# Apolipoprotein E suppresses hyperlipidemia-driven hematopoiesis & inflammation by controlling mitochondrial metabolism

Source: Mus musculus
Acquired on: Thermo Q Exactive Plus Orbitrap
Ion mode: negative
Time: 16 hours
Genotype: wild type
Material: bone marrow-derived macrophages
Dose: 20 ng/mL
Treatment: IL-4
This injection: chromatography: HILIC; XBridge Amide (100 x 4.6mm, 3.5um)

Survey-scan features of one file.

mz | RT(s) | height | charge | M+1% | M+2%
92.026 | 510 | 1.9e5 | - | - | -
227.059 | 510 | 1.9e5 | - | - | -
89.002 | 510 | 1.3e5 | - | - | -
120.017 | 510 | 1.0e5 | - | - | -
196.994 | 510 | 8.2e4 | - | - | -
113.025 | 512 | 1.4e6 | - | - | -
71.014 | 512 | 1.4e6 | - | - | -
254.107 | 512 | 1.3e6 | - | - | -
168.067 | 512 | 1.2e6 | - | - | -
143.035 | 512 | 1.2e6 | - | - | -
322.133 | 512 | 1.1e6 | - | - | -
101.024 | 512 | 1.1e6 | - | - | -
253.999 | 512 | 8.1e5 | 1 | 12 | 31
358.110 | 512 | 7.9e5 | - | - | -
239.077 | 512 | 7.2e5 | - | - | -
215.015 | 512 | 5.5e5 | - | - | -
174.031 | 512 | 3.9e5 | - | - | -
272.073 | 512 | 3.3e5 | - | - | -
360.107 | 512 | 3.2e5 | - | - | -
146.082 | 512 | 2.8e5 | - | - | -
218.023 | 512 | 2.7e5 | - | - | -
209.067 | 512 | 1.9e5 | - | - | -
221.031 | 512 | 1.7e5 | - | - | -
125.025 | 512 | 1.2e5 | - | - | -
105.046 | 512 | 9.5e4 | - | - | -
202.109 | 512 | 8.4e4 | - | - | -
158.119 | 512 | 7.9e4 | - | - | -
197.049 | 512 | 6.6e4 | - | - | -
301.052 | 513 | 1.4e6 | - | - | -
271.107 | 513 | 7.9e5 | - | - | -
192.002 | 513 | 6.2e5 | - | - | -
303.049 | 513 | 5.6e5 | - | - | -
79.957 | 513 | 4.9e5 | - | - | -
376.021 | 513 | 4.2e5 | - | - | -
116.202 | 513 | 3.5e5 | - | - | -
237.980 | 513 | 3.3e5 | - | - | -
337.055 | 513 | 2.8e5 | - | - | -
244.060 | 513 | 2.6e5 | - | - | -
267.091 | 513 | 2.6e5 | - | - | -
277.033 | 513 | 2.4e5 | - | - | -
